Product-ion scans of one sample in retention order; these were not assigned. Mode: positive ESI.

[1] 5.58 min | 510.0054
s [30-100%]: 89.0597 103.0755 117.0899 498.4922 507.4986
m [5-30%]: 177.1148 191.1330 227.1218 235.1512 289.1881 297.1951 341.2699 385.2559 395.9838

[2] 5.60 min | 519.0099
s [30-100%]: 133.0844 147.1015 184.0710 507.4920
m [5-30%]: 103.0739 161.1234 205.1440 221.1340 245.1063 290.3149 296.7066 453.5016 498.4912 519.0052

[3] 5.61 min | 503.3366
s [30-100%]: 103.0752 117.0885 133.0839 147.1031 177.1121
m [5-30%]: 89.0597 199.0925 250.1553 289.1839 371.2229 390.3614 453.0776 469.3109 501.3269

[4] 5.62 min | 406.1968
s [30-100%]: 406.1927
m [5-30%]: 388.1824 389.1854
w [0-5%]: 116.0881 268.2378 268.2632 272.9167 274.8976 287.1914 370.1683 387.1492 388.8984 390.2041 396.2318

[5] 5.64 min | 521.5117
s [30-100%]: 99.0795 103.0768 117.0925 133.0869 134.0914 199.1663 205.1489 239.1483 293.2128 332.3170 469.2439 498.4950 507.5018 507.9976

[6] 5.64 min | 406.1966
s [30-100%]: 388.1809 406.1924
w [0-5%]: 231.9918 250.9414 268.2673 312.2171 319.3103 324.6832 342.3003 370.8986 388.4471 388.9129 389.1844 397.1853

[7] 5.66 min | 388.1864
s [30-100%]: 75.0009 144.1050 245.0664 269.2665 272.8457 298.9072 310.9370 316.8518 324.8568 345.8849 350.8935 353.4022 370.8861 384.3619

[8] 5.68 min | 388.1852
s [30-100%]: 109.0655 154.1194 197.1328 212.1404 252.8748 256.8820 270.2596 275.1231 308.0702 327.8903 357.1840 359.8596 370.2119 388.1889

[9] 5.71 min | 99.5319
s [30-100%]: 88.0240 97.0293
m [5-30%]: 79.0209 81.0186

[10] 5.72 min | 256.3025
s [30-100%]: 256.2993
m [5-30%]: 121.1065 133.0695 136.0750 144.9697 180.0171 205.0411 227.1998 237.2242 239.1509
w [0-5%]: 165.9898 236.9253

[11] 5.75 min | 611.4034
s [30-100%]: 103.0753 117.0930 143.1076 187.1111 235.1681
m [5-30%]: 133.0902 177.1218 178.1141 240.1673 268.1272 297.6781 359.0240 454.7894 609.3453

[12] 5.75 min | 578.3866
s [30-100%]: 90.0624 103.0769 104.0844 117.0905 133.0853 161.1210 216.1305 504.3358 575.3665 575.4005 575.8768 576.3906
m [5-30%]: 115.9683 555.8264

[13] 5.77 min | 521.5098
s [30-100%]: 89.0596 133.0904 507.5017
m [5-30%]: 117.0900 118.0813 134.1091 147.1023 236.1535 396.9023 397.1734 473.8343 498.4986 507.9954 509.4873

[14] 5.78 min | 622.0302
s [30-100%]: 622.0275
m [5-30%]: 147.0993 179.1121 239.1940 265.1182 289.9432 327.0232 357.1694 434.8376 438.3413 510.8405 601.6709 619.3669 620.4648

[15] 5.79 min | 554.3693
s [30-100%]: 103.0756 110.0597 117.0901 161.1217 172.1043 210.1037 234.1630 249.1692 259.1634 271.1548 329.8936 414.8940 480.3046 554.3736

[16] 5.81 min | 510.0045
s [30-100%]: 103.0750 133.0887 161.1216 507.4956
m [5-30%]: 177.1129 178.1216 191.1334 216.1334 281.1818 349.1982 395.9862 468.8128 502.8980 507.9982

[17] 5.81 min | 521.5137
s [30-100%]: 103.0746 161.1186 507.4978 516.5073
m [5-30%]: 89.0611 117.0941 147.1039 307.1294 344.2047 480.4692 498.5011 507.9950 508.5161 510.0820

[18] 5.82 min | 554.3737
s [30-100%]: 89.0594 117.0932 191.1279 194.1203 209.0829 265.1855 368.9809 371.9168 459.5186 460.1151 507.4590 538.3092 552.3313 554.3691

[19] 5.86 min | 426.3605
s [30-100%]: 307.2621 426.3567
m [5-30%]: 308.2676 405.1638 423.1757
w [0-5%]: 123.1314 234.0995 288.9193 322.3134 369.1525 396.8654 400.1729 406.1505 407.9941

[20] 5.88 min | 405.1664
s [30-100%]: 405.1622
m [5-30%]: 101.1037 111.0788 195.1185 261.1696 303.1616 310.9315 348.0263 350.8558 362.1616 387.1533 393.2508 398.2079 402.8751

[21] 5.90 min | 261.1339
s [30-100%]: 261.1338
m [5-30%]: 183.0899 184.0951 245.0773
w [0-5%]: 240.1379

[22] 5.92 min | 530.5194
s [30-100%]: 89.0577 103.0770 147.1012 183.0993 187.1140 223.0780 262.9257 373.0656 436.2282 498.4760 507.4937 511.1021 512.4003 528.4199

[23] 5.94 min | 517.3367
s [30-100%]: 517.3332
m [5-30%]: 498.5016
w [0-5%]: 191.1314 223.8970 235.1638 262.9171 307.2159 320.1544 335.1685 449.3294 480.2963 507.4963 507.5555 507.9933

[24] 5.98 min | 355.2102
s [30-100%]: 355.2077
m [5-30%]: 97.1052 141.1307 179.0336 196.9952 246.2289 264.1270 307.1059 308.9221 324.8898 326.0311 332.6839 336.9954 353.1753

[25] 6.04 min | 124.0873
s [30-100%]: 124.0853
m [5-30%]: 99.5358

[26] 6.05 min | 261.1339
s [30-100%]: 261.1314
m [5-30%]: 183.0938 185.1015 194.9115 252.9635

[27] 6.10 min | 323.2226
s [30-100%]: 222.9527 323.2185
m [5-30%]: 199.1080 269.8223 277.0823 305.2042 313.2072 316.1680 321.2426
w [0-5%]: 125.0973

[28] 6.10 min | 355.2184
s [30-100%]: 107.0715 187.0362 308.9082
m [5-30%]: 223.0756 251.1604 294.2393 298.9050 305.8856 311.1835 328.8975 335.2254 337.2759 337.3190 352.8937

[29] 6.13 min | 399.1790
s [30-100%]: 283.2631 381.1664 399.1766
m [5-30%]: 180.9941 203.1071 213.1118 223.9358 273.9151 301.1988 310.8868 319.2860 358.8903 382.1751 397.3264

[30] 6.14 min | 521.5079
s [30-100%]: 101.0572 177.1117 265.1253 273.0757 317.9366 330.9779 378.4270 387.8338 398.1032 434.9691 498.4969 507.4957 507.9988 516.5279

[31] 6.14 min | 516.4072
s [30-100%]: 516.4035
m [5-30%]: 117.0892 179.1100 227.2128 382.3015 392.8325 404.4845 437.2275 444.5399 456.3799 465.7713 498.8940 507.4971 507.9844

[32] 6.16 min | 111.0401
s [30-100%]: 74.9738 97.0287 99.0163 100.0354
m [5-30%]: 92.9411 102.0242

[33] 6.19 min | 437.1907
s [30-100%]: 419.1746 437.1864
m [5-30%]: 217.0755 258.9922 259.1609 277.0024 305.2049 331.2146 341.2650 375.2425 383.1542 401.1616 420.1812 435.1439

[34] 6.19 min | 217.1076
s [30-100%]: 217.1049
m [5-30%]: 163.1445 174.9753 176.9681

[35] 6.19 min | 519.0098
s [30-100%]: 172.9505 175.1305 243.1561 268.1256 347.1804 453.9435 454.9479 463.2477 489.2399 498.4956 498.9373 507.5054 516.3087 517.3384

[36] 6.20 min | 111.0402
s [30-100%]: 79.0163 87.0030 99.0145
m [5-30%]: 99.8716

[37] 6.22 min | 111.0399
s [30-100%]: 79.0205 87.0101 97.0266 99.0160
m [5-30%]: 88.0218

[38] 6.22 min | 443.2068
s [30-100%]: 363.3057 419.1817 437.1836 443.2039
m [5-30%]: 189.0417 209.1516 253.9017 301.0957 321.1237 388.1003 401.1619 418.2508 420.1748 427.9503

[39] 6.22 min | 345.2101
s [30-100%]: 345.2107
m [5-30%]: 91.0564 119.0855 200.1297 231.8972 235.2157 241.1023 247.1073 307.8811 308.8943 327.2027 327.2650 328.1916 343.1688

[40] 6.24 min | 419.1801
s [30-100%]: 341.2674 419.1794
m [5-30%]: 193.1179 241.9881 270.0009 277.0045 288.8970 322.9825 330.8849 369.8740 383.1629 401.1661 403.1920 408.8583

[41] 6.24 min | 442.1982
s [30-100%]: 133.0855 363.3159 419.1809 437.1924 442.1945
m [5-30%]: 89.0578 241.2170 364.3148 372.1811 383.1677 420.1871 421.1706 423.1711 438.1911

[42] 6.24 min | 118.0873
s [30-100%]: 118.0876
m [5-30%]: 118.0359

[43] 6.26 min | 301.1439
s [30-100%]: 301.1406
m [5-30%]: 133.0880 202.9496 265.1302 275.1556 277.1871 283.1729 284.0216 285.0231
w [0-5%]: 245.0704 279.1358

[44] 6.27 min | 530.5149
s [30-100%]: 133.0885 184.1750 189.0417 251.0757 255.2431 355.3013 369.2394 372.7040 398.8695 498.5182 508.1598 510.4962 513.3210 525.2906

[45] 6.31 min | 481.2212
s [30-100%]: 481.2208
m [5-30%]: 87.0435 227.1998 239.1519 243.1637 261.1673 277.1004 314.1558 342.8987 358.2544 399.2368 465.3472 478.9587 479.2762

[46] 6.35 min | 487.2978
s [30-100%]: 407.3377
m [5-30%]: 133.0863 195.1203 217.0980 223.9822 292.8947 323.0088 327.2574 393.8812 399.3462 408.3423 426.2343 471.3755 485.4107

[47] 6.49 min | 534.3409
s [30-100%]: 534.3333
m [5-30%]: 133.0956 135.1206 255.2276 259.1632 291.1889 367.7014 371.2337 401.2418 421.4120 431.3691 523.3326 531.8231 532.3279

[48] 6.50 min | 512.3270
s [30-100%]: 507.5111 512.3234
m [5-30%]: 89.0615 133.0866 144.0770 274.8270 294.7152 303.3683 367.3756 386.9869 498.4965 509.3168 509.8448 510.3115

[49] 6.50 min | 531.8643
s [30-100%]: 133.0851 147.1004 188.1026 204.1234 241.1524 325.9110 326.3364 399.3708 440.2601 498.4894 507.5543 519.0169 523.3494 528.0335

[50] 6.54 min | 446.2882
s [30-100%]: 443.7809 446.2844
m [5-30%]: 133.0880 166.0876 228.9712 230.9371 231.0815 237.0274 271.0844 303.1992 333.1850 347.1541 385.1805 444.4328

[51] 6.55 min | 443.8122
s [30-100%]: 189.0450 232.1383 233.0675 235.0748 242.2451 254.8734 264.8513 283.2636 309.2879 334.1946 424.8358 435.7959 437.4915 442.2990

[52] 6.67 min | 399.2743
s [30-100%]: 399.2733
m [5-30%]: 121.1013 187.1130 296.2911 299.1835 310.8436 311.6900 335.2010 341.2733 352.1979 379.1703 397.2442

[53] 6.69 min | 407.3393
s [30-100%]: 89.0604 224.2252 293.1754 407.3429
m [5-30%]: 133.0845 154.9813 239.1371 239.1671 255.2753 294.1840 329.8264 351.2246 363.2417 389.1884

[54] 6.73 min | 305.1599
s [30-100%]: 305.1567
m [5-30%]: 127.1139 132.9801 212.2449 229.2213 255.0916 286.9138

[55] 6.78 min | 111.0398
s [30-100%]: 79.0178 84.9560 88.0144 96.0117 97.0077 97.0296 108.9255
m [5-30%]: 79.0345

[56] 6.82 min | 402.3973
s [30-100%]: 402.3968
m [5-30%]: 132.1004 150.1127 160.0411 268.2642 278.8613 283.2590 311.3012 312.2941 340.3594 341.3606 342.3616 385.1848 387.3093

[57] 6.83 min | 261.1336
s [30-100%]: 261.1302
m [5-30%]: 98.9779 191.9212 209.1251 245.2275

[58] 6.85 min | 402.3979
s [30-100%]: 402.3968
m [5-30%]: 214.0802 259.9936 308.3298 311.3032 312.2987 330.8133 340.3574 352.3641 355.2552 384.4087 400.3127
w [0-5%]: 387.2797 400.3796

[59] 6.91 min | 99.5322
s [30-100%]: 88.0212
m [5-30%]: 86.9247 97.0268

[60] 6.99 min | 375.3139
s [30-100%]: 357.2985
m [5-30%]: 83.0521 101.0585 102.0646 166.0861 189.0395 247.1963 248.1084 303.1811 337.2079 337.8388 345.2115 358.3045 373.2241

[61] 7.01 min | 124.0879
s [30-100%]: 124.0380 124.0873
m [5-30%]: 123.1165

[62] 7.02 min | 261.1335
s [30-100%]: 243.0257
m [5-30%]: 212.9221

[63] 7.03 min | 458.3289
s [30-100%]: 458.3304
m [5-30%]: 110.1068 169.0974 227.1437 241.0304 252.8288 285.2471 306.2473 307.2236 321.8931 342.8587 399.9635 433.2935 440.3286

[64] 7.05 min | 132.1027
s [30-100%]: 86.0962 113.9662 120.0248

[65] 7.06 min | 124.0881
s [30-100%]: 124.0869
m [5-30%]: 99.5340

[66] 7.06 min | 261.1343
s [30-100%]: 261.1319
m [5-30%]: 139.0738 250.1644

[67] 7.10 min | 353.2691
s [30-100%]: 353.2718
m [5-30%]: 85.1018 163.1531 189.1126 263.2656 305.1308 329.1951 331.2979 339.8920 349.3116

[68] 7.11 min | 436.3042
s [30-100%]: 436.2981
m [5-30%]: 95.0849 101.0561 127.1093 131.0696 184.8795 234.1215 332.2198 342.3145 391.8585 409.8105 410.3072 416.8601 419.2942

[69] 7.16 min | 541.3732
s [30-100%]: 541.3715
m [5-30%]: 89.0589 133.0848 233.0754 283.2617 311.2961 421.2416 431.2184 497.2583 507.2670 513.2857 527.3347 529.6689 530.3045

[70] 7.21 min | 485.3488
s [30-100%]: 485.3441
w [0-5%]: 175.1400 209.0245 252.1003 353.2630 381.2394 382.2721 391.3428 407.0872 409.3045 437.2188 439.1408 446.2088 469.1600

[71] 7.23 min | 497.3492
s [30-100%]: 497.3471
m [5-30%]: 89.0635 135.0757 177.1598 188.0495 241.2001 279.2047 283.1805 283.2692 415.3289 432.8668 483.1320 494.7695 495.3193

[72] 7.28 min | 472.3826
s [30-100%]: 240.1594 472.3827
m [5-30%]: 105.0723 122.1071 156.9621 158.1168 189.0390 194.1299 263.0901 268.1905 305.1769 322.2479 391.3354 404.3067

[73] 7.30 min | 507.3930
s [30-100%]: 283.2630
m [5-30%]: 133.0866 270.2474 284.2652 285.2679 401.3241 507.3889
w [0-5%]: 105.0674 221.1344 251.1505 269.2556 357.3066 498.4940 505.5883

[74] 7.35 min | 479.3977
s [30-100%]: 95.0876 102.0639 133.0873 177.1118 193.0036 230.1310 242.1427 283.1812 284.1802 387.2643 407.2325 437.1952
m [5-30%]: 295.2299 309.2096

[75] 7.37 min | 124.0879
s [30-100%]: 124.0866
m [5-30%]: 124.0350

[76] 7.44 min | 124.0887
s [30-100%]: 124.0884
m [5-30%]: 83.0610

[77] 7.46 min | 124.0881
s [30-100%]: 124.0870
m [5-30%]: 124.0430 124.2840
w [0-5%]: 123.9647

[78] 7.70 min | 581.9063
s [30-100%]: 87.0431 102.0933 133.0849 177.1111 205.0757 277.2011 311.2934 313.3123 524.3306 547.3497 558.8115 569.3129 579.2767 579.4070

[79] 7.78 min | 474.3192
s [30-100%]: 474.3188
m [5-30%]: 251.0464
w [0-5%]: 85.1034 155.1821 177.1277 221.1687 239.1428 254.1353 276.1168 333.1872 437.2396 463.3277 463.8248 471.3017

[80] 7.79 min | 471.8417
s [30-100%]: 254.1505 469.3441
m [5-30%]: 133.0940 168.9466 169.0157 188.1034 193.0587 218.9349 278.8189 313.2881 377.4244 393.2037 411.3291 455.3756

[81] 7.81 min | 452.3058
s [30-100%]: 452.3023
m [5-30%]: 89.0607 159.1190 166.0887 211.1688 244.0858 297.1228 341.2416 358.1959 388.7844 434.3728 441.3101 450.3818
w [0-5%]: 353.3409

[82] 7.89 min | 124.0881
s [30-100%]: 124.0878
m [5-30%]: 85.0615

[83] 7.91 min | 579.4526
s [30-100%]: 311.2959
m [5-30%]: 171.1377 207.1159 267.2658 312.2975 313.2921 331.0215 473.3759 569.3113 576.3559 576.8680 579.4490
w [0-5%]: 430.3730 440.3265

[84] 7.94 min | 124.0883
s [30-100%]: 124.0861
m [5-30%]: 96.0777

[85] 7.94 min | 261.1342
s [30-100%]: 261.1321
m [5-30%]: 80.9473 191.0645 198.8699 203.8851 210.9151 219.0826 237.9586 257.9109
w [0-5%]: 259.2026

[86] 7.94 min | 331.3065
s [30-100%]: 99.0650 117.0834 229.2114 258.8766 263.0781 297.1844 314.2898 316.0917
m [5-30%]: 218.8751

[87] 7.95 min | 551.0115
s [30-100%]: 173.0761 224.0917 247.8442 247.9636 311.2992 526.5095 527.9716 528.0162 528.4958 528.9903 529.4963 537.9882 538.4986 540.5023

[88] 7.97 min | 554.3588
s [30-100%]: 89.0593 95.0891 184.8915 221.2231 282.2768 324.8775 343.8883 365.3390 373.2076 417.2372 469.3352 539.0027 552.5778 554.3541

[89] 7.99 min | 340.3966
s [30-100%]: 340.3967
m [5-30%]: 99.1188 282.1324 335.0789
w [0-5%]: 200.9261 323.2066

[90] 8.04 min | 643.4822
s [30-100%]: 197.1168 200.9584 213.1836 215.1264 290.8173 450.7466 460.3558 527.3467 532.3306 539.6437 628.4005 640.5475 641.3959 641.9541

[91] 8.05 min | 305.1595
s [30-100%]: 305.1581
m [5-30%]: 107.0714 247.2131 250.9118 281.9057 283.8970
w [0-5%]: 210.8914 280.9028

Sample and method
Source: Homo sapiens
Acquired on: maXis
Study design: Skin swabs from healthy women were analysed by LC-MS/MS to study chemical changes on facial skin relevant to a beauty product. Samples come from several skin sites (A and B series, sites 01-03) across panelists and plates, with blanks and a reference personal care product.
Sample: extract: ethanol-water 1:1; method: C18 reverse phase, ESI positive, maXis; material: facial skin swab; clinical group: healthy
Data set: Shiseido skin samples
Keywords: skin, beauty products
Repository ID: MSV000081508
